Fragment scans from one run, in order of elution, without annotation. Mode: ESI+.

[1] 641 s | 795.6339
131.0336|2
229.1494|2
303.0163|2
309.2811|2
310.2853|4
311.2210|2
337.1040|2
365.0974|2
421.3094|2
641.4549|2
706.8257|2
726.4939|2
747.4852|4
748.5065|3
772.5718|2
779.5364|2
791.5429|5
791.6710|3
792.0374|6
792.5070|3
792.5345|2
792.5980|3
792.7253|3
792.8694|4
793.4926|25
793.6309|4
793.8781|2
795.6326|100

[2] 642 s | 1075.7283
87.0438|11
145.0917|4
175.1361|4
200.1253|9
261.1776|4
319.1288|3
399.2435|3
563.4007|4
649.4175|4
903.5446|3
909.6214|3
969.6651|4
998.6808|3
1039.7227|3
1047.4330|4
1047.7413|6
1048.2441|8
1052.7097|4
1053.2267|11
1053.7206|5
1054.2518|3
1054.6979|4
1055.6825|4
1069.7650|3
1072.7108|4
1073.2485|33
1073.7562|23
1075.7310|100

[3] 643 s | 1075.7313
87.0423|8
184.0707|3
186.1318|6
203.1309|7
233.1705|4
371.2418|4
387.2363|3
534.3324|3
591.3759|5
621.4080|3
841.4372|3
908.2715|3
935.2964|4
1022.7886|3
1041.7278|3
1047.7231|9
1048.2451|3
1051.9974|3
1052.7218|5
1053.2155|10
1053.6946|5
1053.7684|5
1072.7810|6
1073.0923|3
1073.2495|24
1073.6130|5
1073.7576|36
1075.7275|100

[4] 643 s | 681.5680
337.1049|70
338.1080|12
365.0696|5
365.1364|100
366.1391|33
678.4092|8
681.5663|39

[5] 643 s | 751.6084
175.1316|4
266.8198|3
309.2793|4
349.2397|3
369.2348|3
464.0599|3
469.2923|3
611.4003|3
706.1514|4
724.8143|6
725.1515|4
725.4934|10
725.8466|4
726.1687|10
733.4062|3
733.5037|3
747.6768|3
748.1801|4
748.4544|3
748.5184|4
748.5934|4
748.9402|3
749.1934|3
749.5001|11
749.6191|4
749.8370|8
749.9850|3
751.6012|100

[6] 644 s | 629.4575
135.1176|4
173.0923|5
175.1370|5
215.1804|5
233.0255|7
233.0760|61
244.1747|4
247.0924|5
260.1380|4
261.1192|4
309.1290|6
341.2286|4
341.3289|5
342.7549|4
350.2690|6
365.1213|5
397.3745|6
543.3531|4
560.5525|4
586.3972|5
586.9875|6
588.9795|4
611.6202|5
619.2296|5
626.4084|16
627.2964|4
627.4499|7
629.4539|100

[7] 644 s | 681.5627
337.1053|49
338.1093|10
365.1360|100
366.1383|24
678.4109|6
681.5655|37

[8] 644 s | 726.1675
81.0307|10
87.0434|11
117.0925|6
175.1328|4
186.1234|4
244.1664|4
247.8338|4
258.1698|4
305.8747|5
363.9151|4
438.2922|5
533.3333|4
679.4592|4
685.4371|19
686.4417|8
706.4678|5
706.8235|5
718.4998|5
723.0134|4
723.1655|16
723.5048|25
723.8387|21
723.9868|5
724.1695|17
724.5096|12
726.1681|100

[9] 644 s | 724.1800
87.0445|100
99.0801|28
117.0900|32
273.2031|28
283.2650|64
305.8773|32
313.1936|40
437.3062|29
445.2726|33
467.3071|33
621.4185|31
685.4374|83
686.4380|31
687.4411|33
706.1619|48
709.8115|36
718.1661|30
718.5046|30
721.5761|34
724.1759|93

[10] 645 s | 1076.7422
87.0426|8
115.0744|3
117.0933|4
158.9615|3
175.1396|4
203.1269|3
229.1364|2
264.1969|4
337.1028|3
367.2675|3
796.5318|3
853.5721|3
881.5931|4
911.6268|4
913.6278|3
1047.7234|3
1048.2256|3
1052.7178|10
1053.2455|4
1053.7512|4
1071.9941|3
1073.2417|13
1073.7463|13
1074.0785|5
1074.2588|16
1074.7657|16
1074.9156|3
1076.7391|100

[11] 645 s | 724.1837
87.0437|62
99.0795|54
101.0979|20
117.0901|39
186.1237|21
203.1293|24
233.1784|19
273.1911|30
283.2664|45
287.1847|24
389.2569|22
409.2721|20
467.3086|26
467.8153|24
496.3308|20
525.3593|21
554.3764|28
679.4616|19
685.4379|100
686.4278|31
706.1554|20
721.5087|32
724.1775|93

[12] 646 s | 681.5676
337.1049|50
338.1083|14
365.1367|100
366.1414|21
367.1412|5
678.4145|7
681.5648|48

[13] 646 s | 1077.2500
337.1165|3
563.3715|7
706.4846|3
737.4858|6
911.6096|3
1053.2239|6
1073.2389|13
1073.7583|10
1074.2678|14
1074.7888|12
1075.2480|6
1075.6322|5
1075.7303|62
1077.2491|100

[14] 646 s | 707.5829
157.1040|5
325.2201|5
365.1371|100
366.1418|18
704.4689|8
704.9776|5
705.4732|10
705.5591|5
705.8004|18
707.5798|75

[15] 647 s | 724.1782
81.0305|35
99.0810|52
101.0952|39
117.0927|49
175.1337|32
255.1583|33
267.1811|36
283.2613|38
305.8708|65
325.2197|46
364.2530|33
371.2381|35
447.2955|63
467.3120|47
505.3356|43
525.3489|52
563.3891|32
621.4183|42
685.4387|100
686.4376|50
724.1769|90

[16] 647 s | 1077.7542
99.0815|4
505.3415|4
506.3424|4
622.4276|3
795.5431|3
969.6633|7
1027.7074|3
1037.3558|4
1059.9285|4
1073.2334|4
1073.7605|5
1074.2772|24
1074.7726|24
1075.2642|15
1075.6373|5
1075.7317|73
1075.9814|3
1076.1063|3
1076.2253|73
1077.7560|100

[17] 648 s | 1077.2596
87.0462|2
117.0934|3
273.1771|2
505.3349|1
563.3800|2
737.4836|2
738.5068|1
795.5409|2
796.5422|1
853.5892|3
854.5775|2
969.6656|3
970.6735|2
990.6935|1
1052.7238|2
1053.2239|2
1073.2466|4
1073.6849|2
1073.7412|6
1073.8142|2
1074.1887|2
1074.2574|7
1074.7802|8
1075.2710|5
1075.4362|1
1075.5961|2
1075.7302|20
1077.2531|100

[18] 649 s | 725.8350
117.0909|2
175.1314|3
215.1479|2
233.1759|2
273.1896|2
305.8671|3
325.2171|4
344.9021|2
363.9174|2
383.2650|2
447.2940|3
496.3290|2
505.3363|2
525.3430|2
554.3698|2
563.3787|2
583.4008|2
679.4604|3
685.4338|5
686.4431|2
718.5045|2
718.8374|2
722.5264|1
723.1626|3
723.4998|4
723.8435|9
724.1799|9
725.8338|100

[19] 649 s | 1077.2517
87.0457|2
157.0993|2
322.2263|1
349.2666|1
387.2253|2
505.3276|2
621.4313|3
679.4615|1
737.4599|2
737.4975|2
795.5394|3
853.5947|2
854.5836|2
911.6094|3
911.6375|3
1019.5714|2
1027.7047|2
1048.7241|2
1052.7188|2
1073.2476|3
1073.7091|2
1073.7585|2
1073.8030|3
1074.2556|8
1074.7841|10
1075.2753|6
1075.7360|23
1077.2524|100

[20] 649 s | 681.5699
337.0650|4
337.1054|40
338.1074|11
365.1374|100
366.1396|26
678.4147|7
681.5670|61

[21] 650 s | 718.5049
87.0418|30
101.0959|24
117.0911|100
175.1316|66
233.1702|49
244.1663|49
267.1797|38
283.2602|34
286.8592|51
305.8742|34
372.2442|31
380.2565|26
389.2520|33
400.2682|25
409.2701|36
437.2979|25
438.2855|46
447.3073|37
448.2834|24
467.3033|27
467.8098|46
525.3483|33
563.3820|57
621.4114|35
679.4646|45
715.4763|29
715.5374|27
716.1496|26

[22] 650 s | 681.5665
337.1047|51
338.1078|11
365.1357|100
366.1392|27
678.4165|6
681.5652|59

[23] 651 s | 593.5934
254.9081|4
309.3309|18
310.2289|4
310.3133|100
311.3181|20
327.3372|14
328.3371|10
590.3535|8
590.3983|6
591.3896|6
591.4976|6
593.6007|36

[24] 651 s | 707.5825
337.1039|6
365.1374|99
366.1361|22
704.4675|10
704.6498|4
704.9730|7
705.1774|6
705.4664|17
705.8030|19
707.5806|100

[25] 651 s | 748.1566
235.1607|8
309.2760|22
365.1354|18
477.4398|7
673.1829|8
676.5903|23
677.6019|23
678.6104|9
701.4765|9
725.2394|10
725.4962|100
725.8323|87
726.1654|70
726.5045|50
726.8314|27
727.4966|8
736.6352|9
744.1769|25
744.4964|48
744.6134|12
744.8497|31
745.1741|23
745.4131|11
745.4578|8
745.5111|21
745.5891|26
745.8445|12
746.6426|20

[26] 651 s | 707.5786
81.0325|5
87.0448|4
99.0799|4
234.8352|4
247.8447|3
337.0969|6
365.1368|86
366.1435|17
367.1442|5
704.4709|9
704.9706|4
705.4697|13
705.8032|7
707.5832|100

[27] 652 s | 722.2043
81.0305|48
87.0450|56
99.0795|79
117.0902|78
175.1325|75
247.8309|48
273.1859|47
305.8792|60
306.2055|43
325.2234|51
364.2529|45
380.2476|64
389.2532|80
409.2707|73
429.2812|49
438.2872|65
438.7881|46
447.2973|100
467.3112|86
467.8127|50
496.3328|75
505.3372|59
525.3522|47
554.8730|43
563.3762|64
621.4175|63
679.4600|100
685.4297|48

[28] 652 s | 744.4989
87.0445|22
117.0946|6
215.1496|6
229.1445|10
261.1679|7
305.1957|7
309.2745|6
337.1061|8
338.1031|6
382.2391|6
429.2565|6
465.2929|7
676.5823|12
688.8022|9
725.5004|42
725.7619|6
725.8355|84
726.1730|45
726.5059|11
740.5667|7
740.6246|7
740.8522|6
741.5015|13
741.6423|8
741.9834|6
742.5110|17
742.8567|24
744.5015|100

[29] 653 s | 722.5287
87.0427|54
117.0914|100
157.1226|35
175.1330|43
186.1228|47
215.1454|35
233.1733|43
248.1635|43
267.1756|38
286.8585|44
305.8765|55
325.2200|40
363.9127|56
380.7505|39
409.2710|38
438.2918|55
447.2966|54
467.3101|83
467.8122|46
496.3329|42
505.3300|50
525.3564|57
554.3708|38
563.3781|52
621.4200|76
679.4599|83
685.4373|52
718.5031|38

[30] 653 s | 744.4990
81.0311|7
87.0444|19
157.1230|3
229.1456|8
258.1684|5
309.2935|5
337.1064|6
481.8068|3
648.1293|4
676.3021|3
676.5854|8
690.8293|4
725.5054|77
725.7377|4
725.8347|39
726.1736|28
726.5045|8
729.8502|4
740.9950|4
741.2156|5
741.5064|4
741.5683|11
741.9864|6
742.4513|5
742.5173|21
742.8481|17
742.9954|5
744.4977|100

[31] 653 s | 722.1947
99.0797|57
115.0760|37
117.0918|55
175.1345|46
186.1237|37
215.1453|39
233.1725|41
247.8323|72
267.1768|42
305.8741|65
325.2208|39
380.2470|55
383.2614|42
389.2523|58
409.2690|79
438.2914|66
438.7889|58
447.2927|100
467.3087|73
496.3367|57
496.8287|48
505.3405|77
525.3580|63
563.3759|46
621.4158|58
679.4669|86
680.4648|39
685.4360|37

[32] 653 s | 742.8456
87.0453|100
115.0715|34
179.0015|34
261.1686|71
309.2754|82
380.2505|30
394.2508|39
417.9299|36
455.3231|41
488.3284|34
505.2415|29
554.8743|43
609.4859|34
622.4164|41
676.5897|37
701.4898|41
725.4916|75
725.8243|62
726.1630|57
739.0126|31
739.4726|40
739.5908|75
740.0896|37
740.1525|37
740.5381|41
740.6119|34
742.8449|98

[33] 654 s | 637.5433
87.0414|5
90.9777|4
101.0709|13
145.0240|5
226.9491|7
246.0836|4
254.1791|5
268.1518|7
283.2712|6
299.1187|5
307.2749|6
325.1991|14
326.9098|5
337.0975|7
338.0928|7
353.9194|6
365.1336|10
396.3741|4
399.2577|5
510.4832|4
532.8799|4
542.8116|5
589.3708|5
593.5922|5
634.4209|9
635.3708|5
635.4337|6
637.5375|100

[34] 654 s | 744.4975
87.0455|12
101.0695|4
117.0936|5
203.1295|6
233.1661|4
255.1559|5
258.1678|4
295.8637|7
309.2842|9
327.2295|4
337.1095|6
423.7670|4
466.2089|4
602.4088|4
615.5756|4
691.9805|4
725.4941|46
725.8351|45
726.1719|26
726.4990|5
741.5276|5
741.6031|6
742.5129|21
742.8463|38
744.5010|100

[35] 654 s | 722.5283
87.0445|35
99.0789|48
117.0923|36
215.1483|46
244.1673|40
302.2060|39
305.8712|45
306.2129|42
325.2200|46
380.2518|42
383.2629|40
389.2504|81
409.2690|67
409.7709|45
438.2864|100
447.2933|44
467.3101|53
467.8113|40
496.3312|52
496.8323|38
505.3364|59
554.8770|35
563.3792|40
583.3974|38
621.4183|78
679.4565|73
685.4457|39
718.1757|47

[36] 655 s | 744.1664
87.0440|21
200.1234|6
203.1306|8
206.1384|6
229.1427|7
287.1848|5
337.1075|7
401.2242|5
447.2884|5
475.2883|9
675.2914|6
701.4891|5
703.5211|6
725.4998|39
725.8358|33
726.1650|41
726.4789|9
726.8351|9
729.1526|5
740.1765|6
740.6233|7
740.8514|7
741.4664|5
741.5132|5
741.5483|5
741.5872|5
742.5181|25
744.1652|100

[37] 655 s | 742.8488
87.0434|79
145.0889|33
200.1277|36
203.1288|22
295.8615|34
309.2761|31
336.2069|25
337.1052|27
401.2203|22
427.2711|25
487.3209|35
701.4856|24
725.5023|100
725.8145|25
726.5001|22
739.0026|42
739.4551|24
739.5424|25
739.6009|54
739.8194|28
740.8609|29
741.1957|44
742.8548|92

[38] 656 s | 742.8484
87.0434|100
117.0906|51
157.1201|20
175.1337|21
215.1449|18
229.1409|18
247.8371|18
261.1703|20
313.8937|17
316.2104|21
337.1069|22
402.2666|17
654.4492|20
725.4998|40
725.8291|70
726.4940|19
729.1685|21
739.1737|19
739.2730|19
739.4390|17
739.5040|27
739.5624|22
740.4359|17
740.6255|21
740.8488|28
741.1910|33

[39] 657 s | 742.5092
87.0433|42
101.0679|15
117.0924|18
157.1227|12
159.1412|14
175.1317|12
226.9491|15
330.2239|18
481.8160|17
599.4229|15
707.4534|15
713.3701|12
725.5044|24
725.8371|12
728.8390|15
739.3083|13
739.5411|17
739.5875|27
740.6025|15
740.8770|15
742.5097|100

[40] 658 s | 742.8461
87.0436|100
101.0719|18
157.1200|15
164.9250|15
200.1262|15
203.1252|23
257.1627|14
337.1038|16
401.2278|18
403.2492|15
417.2348|17
533.3393|18
725.4983|25
725.8477|22
726.1547|23
729.4962|16
739.4871|21
739.6017|15
740.5649|16
740.6223|18
740.8551|16
741.2023|20
742.8465|96

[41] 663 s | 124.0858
80.0480|1
101.9288|1
101.9448|1
102.9569|1
115.9638|8
116.9719|15
124.0869|100

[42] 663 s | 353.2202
82.9471|4
124.0836|9
148.0877|15
189.0865|5
230.1406|100
231.1424|16
268.0956|5
271.0665|5
271.1665|4
311.9024|4
314.7507|5
349.8571|4

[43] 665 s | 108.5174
77.9995|19
87.0044|100
87.9446|7
87.9986|12
90.9492|8
95.0129|8
96.0106|42
96.1143|6
97.0101|21
98.0105|11
99.0152|11
99.9484|18
105.0145|9
106.0141|21

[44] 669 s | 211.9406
84.9583|5
105.0329|31
113.0352|7
128.9817|6
141.1479|7
143.9969|16
147.9451|9
147.9915|9
149.0581|51
150.0697|9
152.9047|12
162.0071|7
163.0769|6
167.9512|4
168.9290|6
170.8699|5
170.9155|10
174.0021|4
188.9229|97
189.9324|8
190.9006|7
193.9264|37
197.0087|8
197.9550|9
200.0417|6
206.9390|12
211.9394|100

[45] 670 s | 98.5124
87.0047|72
96.0095|100
97.0110|11

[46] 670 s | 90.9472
74.9403|6
86.9725|7
87.0051|49
88.0049|100
89.0033|23
90.9473|23

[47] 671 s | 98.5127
77.9853|4
77.9975|4
82.9606|5
87.0048|100
87.0391|4
88.0048|7
90.9482|8
95.0118|9
96.0089|83
97.0107|23

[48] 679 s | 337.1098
98.9834|10
105.0341|2
232.8689|2
234.9096|2
250.8757|3
251.8848|2
252.8898|1
253.0143|1
267.8836|3
268.8951|3
288.8719|2
289.9760|1
294.8615|2
294.9613|2
295.3461|2
300.7855|2
309.1442|1
312.0648|1
312.8356|10
314.8725|4
315.8631|3
321.8834|2
324.6686|1
324.8422|2
329.1450|2
330.8445|19
331.8443|1
337.1059|100

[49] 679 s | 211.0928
99.1196|8
105.0350|71
135.0792|5
149.0588|100
149.9773|6
150.0644|15
157.0874|5
168.9227|5
170.9147|7
188.9268|19
191.9335|9
193.9262|9
194.1285|7
195.0955|4
197.0094|5
197.9753|7
200.0452|8
209.0498|6

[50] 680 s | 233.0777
77.0412|5
105.0283|15
113.9631|6
136.9310|7
154.9902|5
170.9151|15
179.0000|7
187.9239|5
188.9235|40
191.0170|6
193.9276|8
197.0153|24
198.0123|7
205.9358|9
206.9276|5
208.8696|7
209.0705|6
209.9390|6
209.9853|10
210.9326|9
211.9416|30
215.0264|16
218.0195|8
228.9710|10
233.0766|100

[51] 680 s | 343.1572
98.9830|4
105.0334|36
137.0980|4
163.0372|4
163.0746|100
164.0788|17
207.9470|4
300.8833|5
308.2475|5
316.8661|4

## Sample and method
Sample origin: Homo sapiens
Instrument: maXis
Material: feces
Dataset: Danone fermentation study
